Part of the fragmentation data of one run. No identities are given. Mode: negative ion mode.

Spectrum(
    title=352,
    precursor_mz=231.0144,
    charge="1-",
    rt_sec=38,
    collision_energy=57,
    peaks=[(53.782,731),(100.516,773),(101.387,757),(168.680,901),(196.246,1000),(221.876,918)]
)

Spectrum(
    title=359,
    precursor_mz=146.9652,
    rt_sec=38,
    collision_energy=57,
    peaks=[(53.033,31),(61.987,1000),(86.912,29),(87.924,95),(102.948,190),(105.935,32),(123.946,54)]
)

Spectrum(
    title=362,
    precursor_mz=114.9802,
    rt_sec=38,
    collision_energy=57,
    peaks=[(71.013,1000)]
)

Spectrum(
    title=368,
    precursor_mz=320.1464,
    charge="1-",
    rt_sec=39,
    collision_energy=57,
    peaks=[(55.323,51),(61.987,1000),(72.454,59),(82.295,51),(257.150,90)]
)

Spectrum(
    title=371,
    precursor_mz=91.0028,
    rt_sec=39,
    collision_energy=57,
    peaks=[(70.446,913),(76.592,1000),(86.375,979),(87.086,851)]
)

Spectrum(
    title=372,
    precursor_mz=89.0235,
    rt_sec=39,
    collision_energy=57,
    peaks=[(55.007,188),(89.024,1000)]
)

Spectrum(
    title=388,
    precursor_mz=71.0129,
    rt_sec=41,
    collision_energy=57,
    peaks=[(71.013,1000)]
)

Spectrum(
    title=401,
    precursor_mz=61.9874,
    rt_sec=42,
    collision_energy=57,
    peaks=[(61.987,1000)]
)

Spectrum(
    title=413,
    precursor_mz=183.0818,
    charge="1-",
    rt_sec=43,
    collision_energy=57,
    peaks=[(68.995,98),(99.953,40),(112.985,88),(139.051,95),(139.092,849),(183.082,1000)]
)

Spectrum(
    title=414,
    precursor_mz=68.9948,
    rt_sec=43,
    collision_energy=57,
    peaks=[(59.757,38),(68.995,1000)]
)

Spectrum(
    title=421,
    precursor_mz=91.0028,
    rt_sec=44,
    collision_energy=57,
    peaks=[(54.639,1000),(58.477,887),(59.521,862),(61.911,838),(67.466,819),(69.388,840),(81.838,850)]
)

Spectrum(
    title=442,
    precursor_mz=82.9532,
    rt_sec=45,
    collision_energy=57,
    peaks=[(51.945,5),(66.958,126),(82.953,1000)]
)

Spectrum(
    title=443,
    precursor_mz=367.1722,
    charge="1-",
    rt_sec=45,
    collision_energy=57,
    peaks=[(76.547,433),(110.033,441),(110.313,513),(183.081,1000),(188.479,434),(198.365,485),(224.872,462),(250.656,460)]
)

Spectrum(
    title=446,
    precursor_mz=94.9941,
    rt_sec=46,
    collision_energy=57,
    peaks=[(67.029,116),(94.994,1000)]
)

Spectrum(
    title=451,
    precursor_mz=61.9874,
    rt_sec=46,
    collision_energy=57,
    peaks=[(52.013,5),(61.987,1000)]
)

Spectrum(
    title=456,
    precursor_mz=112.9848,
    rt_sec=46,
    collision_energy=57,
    peaks=[(68.995,1000),(112.985,40)]
)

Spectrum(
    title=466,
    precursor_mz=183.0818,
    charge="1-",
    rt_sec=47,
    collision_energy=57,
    peaks=[(136.070,22),(139.051,25),(139.092,842),(183.082,1000)]
)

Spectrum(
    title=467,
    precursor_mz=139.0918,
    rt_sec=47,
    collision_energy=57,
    peaks=[(50.581,130),(60.766,108),(76.819,128),(93.783,133),(111.009,135),(125.374,119),(127.386,118),(139.092,1000)]
)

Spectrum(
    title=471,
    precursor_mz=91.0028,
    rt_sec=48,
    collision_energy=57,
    peaks=[(56.302,1000)]
)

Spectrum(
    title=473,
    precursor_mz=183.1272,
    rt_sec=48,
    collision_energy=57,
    peaks=[(136.070,35),(139.092,1000),(139.123,23),(183.130,25)]
)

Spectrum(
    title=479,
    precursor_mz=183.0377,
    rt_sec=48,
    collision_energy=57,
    peaks=[(134.931,22),(139.092,1000),(139.118,29),(166.168,22)]
)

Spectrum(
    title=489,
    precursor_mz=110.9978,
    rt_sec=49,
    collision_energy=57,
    peaks=[(53.299,722),(53.572,762),(57.333,1000),(64.555,789),(68.513,783),(69.524,921)]
)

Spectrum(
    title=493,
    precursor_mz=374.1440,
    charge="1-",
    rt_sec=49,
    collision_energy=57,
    peaks=[(57.577,780),(76.637,779),(102.128,760),(118.653,902),(178.894,673),(190.054,934),(226.317,816),(302.560,1000)]
)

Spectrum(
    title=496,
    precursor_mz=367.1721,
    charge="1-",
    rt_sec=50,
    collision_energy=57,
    peaks=[(55.430,142),(59.756,172),(61.455,166),(169.480,185),(183.082,1000),(193.020,165),(214.353,157),(303.564,219)]
)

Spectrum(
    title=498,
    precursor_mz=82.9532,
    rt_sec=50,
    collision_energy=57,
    peaks=[(66.958,118),(82.953,1000)]
)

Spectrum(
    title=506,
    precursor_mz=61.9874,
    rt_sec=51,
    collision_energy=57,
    peaks=[(61.987,1000)]
)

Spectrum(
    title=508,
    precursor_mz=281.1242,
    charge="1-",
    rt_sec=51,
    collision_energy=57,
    peaks=[(50.115,568),(67.258,784),(87.292,739),(93.660,690),(95.827,821),(96.138,674),(103.796,690),(135.379,730),(225.118,686),(276.123,1000)]
)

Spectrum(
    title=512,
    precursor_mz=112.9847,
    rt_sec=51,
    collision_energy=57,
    peaks=[(68.995,1000),(112.985,38)]
)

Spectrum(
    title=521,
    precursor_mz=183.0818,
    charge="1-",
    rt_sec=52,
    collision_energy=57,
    peaks=[(82.242,33),(98.217,35),(104.689,35),(110.199,32),(139.092,921),(159.747,31),(183.082,1000)]
)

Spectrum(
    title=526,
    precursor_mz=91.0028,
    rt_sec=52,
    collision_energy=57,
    peaks=[(54.731,832),(67.652,903),(70.639,907),(80.805,1000)]
)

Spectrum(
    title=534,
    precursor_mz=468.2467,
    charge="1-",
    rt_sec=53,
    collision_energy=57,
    peaks=[(54.781,750),(94.286,878),(179.669,815),(231.462,851),(241.121,1000),(265.237,913)]
)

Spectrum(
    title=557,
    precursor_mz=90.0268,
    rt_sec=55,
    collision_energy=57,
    peaks=[(69.073,33),(75.694,31),(90.027,1000)]
)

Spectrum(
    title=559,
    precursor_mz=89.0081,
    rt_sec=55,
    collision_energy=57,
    peaks=[(65.131,450),(71.013,1000)]
)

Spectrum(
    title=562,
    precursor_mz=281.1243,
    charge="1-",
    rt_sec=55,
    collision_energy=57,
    peaks=[(60.534,144),(61.987,1000),(69.831,172),(86.166,163),(117.537,180),(142.185,209),(276.652,195)]
)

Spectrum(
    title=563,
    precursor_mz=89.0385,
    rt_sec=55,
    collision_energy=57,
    peaks=[(70.337,535),(71.013,1000),(82.038,460)]
)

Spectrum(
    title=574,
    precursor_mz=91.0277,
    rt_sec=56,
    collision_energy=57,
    peaks=[(73.479,71),(91.028,1000)]
)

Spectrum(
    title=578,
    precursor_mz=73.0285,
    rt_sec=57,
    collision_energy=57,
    peaks=[(51.420,14),(62.787,15),(64.710,14),(67.538,14),(73.029,1000)]
)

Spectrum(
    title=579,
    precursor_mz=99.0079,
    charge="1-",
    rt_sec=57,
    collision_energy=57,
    peaks=[(55.018,325),(99.008,1000)]
)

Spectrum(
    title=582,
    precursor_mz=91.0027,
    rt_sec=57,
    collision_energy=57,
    peaks=[(57.480,919),(60.053,1000),(69.624,984)]
)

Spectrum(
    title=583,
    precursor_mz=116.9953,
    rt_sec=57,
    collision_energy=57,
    peaks=[(73.029,1000),(99.008,92)]
)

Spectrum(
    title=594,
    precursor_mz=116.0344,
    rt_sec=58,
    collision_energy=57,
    peaks=[(72.045,523),(98.024,1000),(99.925,692),(116.034,291)]
)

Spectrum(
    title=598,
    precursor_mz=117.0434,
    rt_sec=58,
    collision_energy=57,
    peaks=[(73.029,1000),(99.008,108)]
)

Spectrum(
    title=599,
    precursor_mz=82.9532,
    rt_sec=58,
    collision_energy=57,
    peaks=[(66.958,130),(82.953,1000)]
)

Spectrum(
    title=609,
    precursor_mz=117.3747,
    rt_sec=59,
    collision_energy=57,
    peaks=[(73.029,1000),(99.008,95)]
)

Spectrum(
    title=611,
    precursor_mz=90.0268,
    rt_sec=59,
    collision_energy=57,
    peaks=[(52.144,37),(55.758,43),(68.164,40),(68.279,35),(90.027,1000)]
)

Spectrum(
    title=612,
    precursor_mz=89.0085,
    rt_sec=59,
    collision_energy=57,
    peaks=[(71.013,810),(79.918,682),(87.008,1000)]
)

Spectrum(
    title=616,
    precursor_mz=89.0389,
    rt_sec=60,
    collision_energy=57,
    peaks=[(71.013,1000),(87.008,601)]
)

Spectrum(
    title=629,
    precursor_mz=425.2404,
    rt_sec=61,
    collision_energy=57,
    peaks=[(144.095,244),(169.134,321),(213.123,302),(421.380,320),(425.242,1000)]
)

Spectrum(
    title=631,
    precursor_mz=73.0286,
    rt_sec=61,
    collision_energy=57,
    peaks=[(55.851,14),(73.029,1000)]
)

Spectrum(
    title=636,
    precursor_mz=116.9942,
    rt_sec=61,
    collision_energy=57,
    peaks=[(73.029,1000),(99.008,86)]
)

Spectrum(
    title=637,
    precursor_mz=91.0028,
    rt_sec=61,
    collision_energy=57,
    peaks=[(72.897,842),(78.920,1000)]
)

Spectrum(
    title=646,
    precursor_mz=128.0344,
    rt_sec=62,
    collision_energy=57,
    peaks=[(79.956,126),(118.349,84),(128.034,1000)]
)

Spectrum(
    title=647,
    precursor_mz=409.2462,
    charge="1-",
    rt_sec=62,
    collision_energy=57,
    peaks=[(78.871,382),(84.022,386),(213.124,516),(409.247,1000)]
)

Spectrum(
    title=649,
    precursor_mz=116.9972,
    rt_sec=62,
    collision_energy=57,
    peaks=[(73.029,1000),(99.008,99)]
)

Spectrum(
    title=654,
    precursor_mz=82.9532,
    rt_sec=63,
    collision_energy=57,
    peaks=[(66.958,114),(73.917,8),(82.953,1000)]
)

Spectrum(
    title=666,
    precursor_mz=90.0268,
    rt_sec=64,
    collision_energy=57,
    peaks=[(52.220,78),(59.453,67),(90.027,1000)]
)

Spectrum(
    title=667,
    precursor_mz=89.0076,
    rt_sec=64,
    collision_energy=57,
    peaks=[(56.121,820),(71.013,857),(87.007,1000)]
)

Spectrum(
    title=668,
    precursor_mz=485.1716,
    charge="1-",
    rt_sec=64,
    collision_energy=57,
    peaks=[(100.566,810),(144.850,1000),(217.881,941),(259.079,927)]
)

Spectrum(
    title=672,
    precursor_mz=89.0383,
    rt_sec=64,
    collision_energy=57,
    peaks=[(71.013,1000),(81.126,720),(87.008,934)]
)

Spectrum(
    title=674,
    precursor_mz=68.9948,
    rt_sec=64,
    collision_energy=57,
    peaks=[(55.672,53),(68.995,1000)]
)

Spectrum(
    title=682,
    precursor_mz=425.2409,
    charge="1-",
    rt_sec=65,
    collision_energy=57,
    peaks=[(117.909,461),(239.743,479),(288.794,455),(366.928,460),(425.239,1000)]
)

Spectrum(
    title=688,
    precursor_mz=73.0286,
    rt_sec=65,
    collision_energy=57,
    peaks=[(72.992,41),(73.029,1000)]
)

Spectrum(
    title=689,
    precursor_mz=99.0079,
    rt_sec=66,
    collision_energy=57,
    peaks=[(81.354,284),(99.008,1000)]
)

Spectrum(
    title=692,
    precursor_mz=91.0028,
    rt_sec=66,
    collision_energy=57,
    peaks=[(60.087,1000),(79.266,898)]
)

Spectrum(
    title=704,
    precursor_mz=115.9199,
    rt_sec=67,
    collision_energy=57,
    peaks=[(69.614,77),(84.589,79),(99.925,851),(115.920,1000)]
)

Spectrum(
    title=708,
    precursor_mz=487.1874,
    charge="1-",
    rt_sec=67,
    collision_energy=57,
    peaks=[(66.876,742),(67.201,865),(69.866,877),(71.299,770),(94.872,893),(189.141,885),(252.327,882),(381.006,1000)]
)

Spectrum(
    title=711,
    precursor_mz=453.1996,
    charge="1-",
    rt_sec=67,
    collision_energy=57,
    peaks=[(111.847,578),(128.979,641),(193.162,569),(227.104,1000)]
)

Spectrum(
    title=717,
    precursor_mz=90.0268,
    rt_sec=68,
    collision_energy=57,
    peaks=[(55.143,109),(56.744,123),(90.027,1000)]
)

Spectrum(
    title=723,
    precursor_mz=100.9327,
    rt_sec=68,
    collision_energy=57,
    peaks=[(61.231,482),(66.967,480),(78.214,465),(90.765,523),(100.933,1000)]
)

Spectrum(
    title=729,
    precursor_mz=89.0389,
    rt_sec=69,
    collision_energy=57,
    peaks=[(50.537,349),(53.334,366),(71.013,1000),(87.008,652)]
)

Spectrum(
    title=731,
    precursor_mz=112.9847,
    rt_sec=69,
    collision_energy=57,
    peaks=[(68.995,1000),(112.984,39)]
)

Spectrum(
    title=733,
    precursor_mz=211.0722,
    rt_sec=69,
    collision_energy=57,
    peaks=[(82.960,393),(108.032,214),(109.040,99),(123.056,517),(137.035,246),(139.050,119),(151.050,144),(153.822,82),(165.030,399),(167.082,449),(169.062,193),(193.061,493),(211.072,1000)]
)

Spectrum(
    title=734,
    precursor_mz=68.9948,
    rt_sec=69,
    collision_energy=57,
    peaks=[(55.204,56),(56.946,48),(63.337,59),(68.995,1000)]
)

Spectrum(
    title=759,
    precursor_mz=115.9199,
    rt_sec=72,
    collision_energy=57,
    peaks=[(87.997,63),(99.925,807),(115.920,1000)]
)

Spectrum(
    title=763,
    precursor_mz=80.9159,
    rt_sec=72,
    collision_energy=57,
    peaks=[(73.012,5),(80.916,1000)]
)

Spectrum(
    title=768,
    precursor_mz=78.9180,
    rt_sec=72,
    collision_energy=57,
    peaks=[(63.944,7),(78.918,1000)]
)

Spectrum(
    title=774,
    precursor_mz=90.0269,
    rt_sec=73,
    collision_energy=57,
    peaks=[(57.649,241),(59.954,234),(64.740,259),(65.834,229),(90.027,1000)]
)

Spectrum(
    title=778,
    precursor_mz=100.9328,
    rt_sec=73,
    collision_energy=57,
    peaks=[(51.730,493),(53.541,480),(64.959,474),(100.933,1000)]
)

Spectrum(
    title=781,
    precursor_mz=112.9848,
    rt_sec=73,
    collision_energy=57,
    peaks=[(68.995,1000),(112.985,40)]
)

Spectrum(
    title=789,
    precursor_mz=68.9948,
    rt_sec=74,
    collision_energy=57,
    peaks=[(58.954,61),(68.995,1000)]
)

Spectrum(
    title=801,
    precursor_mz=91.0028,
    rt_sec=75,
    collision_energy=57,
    peaks=[(50.660,918),(51.108,807),(70.302,1000),(86.115,905)]
)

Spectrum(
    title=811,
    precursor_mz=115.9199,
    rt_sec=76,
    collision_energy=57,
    peaks=[(70.347,50),(70.815,54),(92.591,46),(99.925,621),(115.920,1000)]
)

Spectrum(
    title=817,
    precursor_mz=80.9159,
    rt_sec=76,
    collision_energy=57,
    peaks=[(80.916,1000)]
)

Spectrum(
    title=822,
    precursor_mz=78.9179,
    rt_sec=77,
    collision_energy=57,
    peaks=[(78.918,1000)]
)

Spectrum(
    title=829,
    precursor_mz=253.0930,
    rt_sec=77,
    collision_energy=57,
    peaks=[(78.918,333),(80.916,1000),(132.986,79),(172.991,176)]
)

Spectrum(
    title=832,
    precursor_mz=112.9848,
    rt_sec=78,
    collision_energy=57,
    peaks=[(68.995,1000),(112.985,34)]
)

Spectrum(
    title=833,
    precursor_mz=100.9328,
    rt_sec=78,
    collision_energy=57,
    peaks=[(53.124,299),(53.680,377),(71.981,325),(100.933,1000)]
)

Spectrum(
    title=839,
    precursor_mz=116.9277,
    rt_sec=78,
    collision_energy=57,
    peaks=[(73.029,1000),(84.009,22),(99.008,76),(99.925,384),(116.928,479)]
)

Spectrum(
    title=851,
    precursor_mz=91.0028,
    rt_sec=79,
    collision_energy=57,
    peaks=[(57.055,977),(58.904,807),(59.040,776),(59.090,849),(68.917,759),(74.937,789),(75.085,709),(79.873,726),(84.016,969),(84.075,785),(86.009,1000),(87.046,842)]
)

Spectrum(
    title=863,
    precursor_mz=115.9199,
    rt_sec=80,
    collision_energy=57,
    peaks=[(62.045,64),(99.925,950),(115.920,1000)]
)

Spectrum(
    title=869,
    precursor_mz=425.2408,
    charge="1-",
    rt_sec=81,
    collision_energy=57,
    peaks=[(114.943,290),(123.960,264),(171.850,275),(213.124,433),(269.772,286),(425.242,1000)]
)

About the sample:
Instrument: Thermo Q Exactive HF hybrid Orbitrap
Preparation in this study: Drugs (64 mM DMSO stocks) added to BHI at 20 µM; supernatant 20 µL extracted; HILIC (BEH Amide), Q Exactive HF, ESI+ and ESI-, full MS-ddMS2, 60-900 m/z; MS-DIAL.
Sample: medium: Brain Heart Infusion; run type: medium control; dose: 20 µM; treatment: CGS12066Bdimaleate; material: bacterial growth medium
Study: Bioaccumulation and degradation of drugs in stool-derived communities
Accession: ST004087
